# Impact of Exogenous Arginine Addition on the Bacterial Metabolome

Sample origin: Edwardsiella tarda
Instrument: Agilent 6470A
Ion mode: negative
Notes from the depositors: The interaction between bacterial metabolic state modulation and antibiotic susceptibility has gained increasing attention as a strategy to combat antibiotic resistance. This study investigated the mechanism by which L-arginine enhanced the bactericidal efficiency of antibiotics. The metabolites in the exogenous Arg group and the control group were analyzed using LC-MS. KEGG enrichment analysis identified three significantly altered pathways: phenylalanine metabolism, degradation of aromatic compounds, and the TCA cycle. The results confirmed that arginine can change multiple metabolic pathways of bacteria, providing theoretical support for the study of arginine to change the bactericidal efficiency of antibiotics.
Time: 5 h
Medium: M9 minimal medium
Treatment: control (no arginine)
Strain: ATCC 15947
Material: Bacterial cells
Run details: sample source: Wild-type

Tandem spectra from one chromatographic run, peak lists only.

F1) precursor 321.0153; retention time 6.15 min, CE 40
strong (>30%): 300.9930 281.0107 280.9840 260.9988 252.9876 240.9885 236.9952 216.9887 116.9273
medium (5-30%): 254.9845 212.9969 204.9892 194.9868 92.9944

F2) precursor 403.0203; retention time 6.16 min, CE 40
strong (>30%): 382.9983 362.9867 342.9763 302.9873 298.9905 278.9822 258.9998 238.9921 221.0337 218.9861 210.9986 190.9919 130.9428 115.9189

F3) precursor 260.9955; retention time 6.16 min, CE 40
strong (>30%): 260.9960 240.9876
medium (5-30%): 241.0081 232.9828 221.0030 220.9836 204.9885 200.9964 192.9893 173.0007 154.9915 146.9224 115.9194 90.9322

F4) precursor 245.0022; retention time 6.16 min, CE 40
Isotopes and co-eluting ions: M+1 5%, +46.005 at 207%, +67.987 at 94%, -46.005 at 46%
strong (>30%): 245.0050 224.9948 216.9888 204.9894 178.9917
medium (5-30%): 225.0146 205.0084 197.0021 185.0015 180.9888 176.9958 156.9900 154.9915 128.9943

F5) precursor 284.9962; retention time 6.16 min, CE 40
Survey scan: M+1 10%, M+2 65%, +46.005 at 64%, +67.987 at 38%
strong (>30%): 284.9973 264.9887 244.9823 216.9885 178.9917
medium (5-30%): 256.9841 236.9959 224.9961 197.0017 194.9872 128.9949 116.9943 92.9943 68.9944

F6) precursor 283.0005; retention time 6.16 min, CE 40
strong (>30%): 262.9897 254.9846 242.9828 235.0003 222.9987 222.9808 216.9887 214.9922 202.9923 194.9871 178.9919 166.9918 128.9945 116.9942

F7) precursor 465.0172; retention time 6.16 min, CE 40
strong (>30%): 296.2674
medium (5-30%): 300.9897 297.2701 295.2639 78.9578
weak (<5%): 320.9968 267.2325 252.9877

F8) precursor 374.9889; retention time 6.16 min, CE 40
strong (>30%): 354.9881 334.9895 314.9900 306.9764 268.9827 266.9843 240.9886 238.9928 226.9931 204.9896 202.9924 178.9927 102.9556 92.9945

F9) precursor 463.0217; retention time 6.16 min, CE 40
strong (>30%): 295.2641

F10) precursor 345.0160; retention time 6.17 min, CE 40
strong (>30%): 324.9883 304.9861 285.0014 276.9873 264.9881 256.9822 228.9886
medium (5-30%): 278.9843 240.9857 221.0033 218.9869 200.9970 190.9925 173.0014

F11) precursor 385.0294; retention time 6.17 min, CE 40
strong (>30%): 240.9879 112.9844
medium (5-30%): 364.9861 344.9883 324.9874 304.9865 281.0044 278.9846 276.9881 260.9968 248.9606 216.9890 180.9723 92.9945

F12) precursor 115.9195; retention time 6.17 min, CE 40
strong (>30%): 115.9197 99.9246

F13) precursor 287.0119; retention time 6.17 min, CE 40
strong (>30%): 266.9845 247.0006 226.9927 216.9889
medium (5-30%): 238.9922 220.9834 218.9865 206.9872 198.9989 192.9888 178.9921 154.9915 140.9948 116.9945

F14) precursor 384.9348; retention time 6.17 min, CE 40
strong (>30%): 240.9881 112.9844
medium (5-30%): 364.9908 344.9870 339.1815 324.9887 304.9864 281.0031 278.9836 276.9860 260.9961 248.9600 216.9895 180.9730

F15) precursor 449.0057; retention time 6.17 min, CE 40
strong (>30%): 449.0026 428.9947 325.0021 304.9978 284.9965 281.2494 278.9870 276.9904 264.9869 260.9959 256.9842 240.9884 228.9897
medium (5-30%): 92.9947

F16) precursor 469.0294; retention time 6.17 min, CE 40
strong (>30%): 325.0086 305.0027 284.9955 283.1911 264.9884 78.9579
medium (5-30%): 449.0115 345.0151 278.9871 266.9854 265.1814 228.9880 214.9919 110.9845

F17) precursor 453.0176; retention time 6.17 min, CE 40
strong (>30%): 248.9607 112.9844
medium (5-30%): 433.0002 392.9910 324.9880 308.9965 304.9873 288.9874 285.2064 268.9848 240.9881 218.9733 218.9474 180.9718

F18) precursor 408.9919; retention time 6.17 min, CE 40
strong (>30%): 388.9873 368.9887 348.9924 328.9826 324.9879 304.9808 300.9906 280.9857 265.0099 252.9875 245.0032 240.9900 236.9955 224.9972

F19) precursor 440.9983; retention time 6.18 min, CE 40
strong (>30%): 440.9961 400.9893 336.9912 316.9824 266.9855 228.9890 197.0636
medium (5-30%): 421.0022 380.9855 356.9973 268.9845 264.9898 240.9891 202.9923

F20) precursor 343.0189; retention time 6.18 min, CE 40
strong (>30%): 322.9925 302.9820 283.0042 262.9930 256.9832 242.9847 216.9890 214.9913 206.8971 192.9893 178.9928 146.9864 68.9945
medium (5-30%): 235.0016

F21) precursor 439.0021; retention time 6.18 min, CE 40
strong (>30%): 439.0048 420.9568 266.9864 264.9901
medium (5-30%): 398.9973 378.9888 334.9982 314.9879 294.9789 228.9885 226.9922 216.9900 202.9924 92.9942

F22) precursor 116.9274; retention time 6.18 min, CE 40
strong (>30%): 116.9276
medium (5-30%): 99.9246
weak (<5%): 100.9247

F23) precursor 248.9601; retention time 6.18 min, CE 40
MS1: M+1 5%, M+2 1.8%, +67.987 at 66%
strong (>30%): 228.9884 112.9844
medium (5-30%): 209.0030 188.9965 178.9921 116.9944
weak (<5%): 200.9961 182.9868 161.0012 154.9916 140.9948

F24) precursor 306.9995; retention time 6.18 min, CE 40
strong (>30%): 286.9909 266.9849 216.9886
medium (5-30%): 247.0019 240.9888 238.9923 226.9923 219.2242 218.9863 190.9921 154.9916 152.9955 102.9555 92.9945

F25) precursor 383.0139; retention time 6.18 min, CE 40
strong (>30%): 362.9963 342.9807 322.9931 302.9835 279.0128 266.9838 258.9997 256.9824 238.9921 228.9880 218.9865 210.9983 190.9919
medium (5-30%): 274.9926

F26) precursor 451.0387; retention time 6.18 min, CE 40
strong (>30%): 410.9911 346.9912 341.9839 326.9850 307.0169 306.9807 287.0123 283.1918 278.9838 267.0060 265.1809 246.9984 240.9885 226.9917

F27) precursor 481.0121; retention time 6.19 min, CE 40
strong (>30%): 481.0054 337.0020 316.9878 290.9851 288.9899 283.1925 276.9910 272.9969 268.9866 265.1819 252.9874 240.9878 220.1261 220.0989

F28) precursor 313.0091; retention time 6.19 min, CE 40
strong (>30%): 292.9861 272.9992 252.9879 244.9820 216.9886 178.9916
medium (5-30%): 264.9870 226.9929 224.9961 209.0030 206.9863 188.9966 146.9860 140.9945

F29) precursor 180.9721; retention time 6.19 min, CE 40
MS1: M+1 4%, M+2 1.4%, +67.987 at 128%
strong (>30%): 112.9844
medium (5-30%): 161.0010 160.9847 140.9946 132.9896 68.9945
weak (<5%): 92.9187

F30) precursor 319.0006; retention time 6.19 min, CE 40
strong (>30%): 298.9925 278.9840
medium (5-30%): 259.0024 250.9930 238.9924 232.9835 230.9846 214.9926 204.9887 202.9924 194.9869 170.9864 166.9915 116.9945
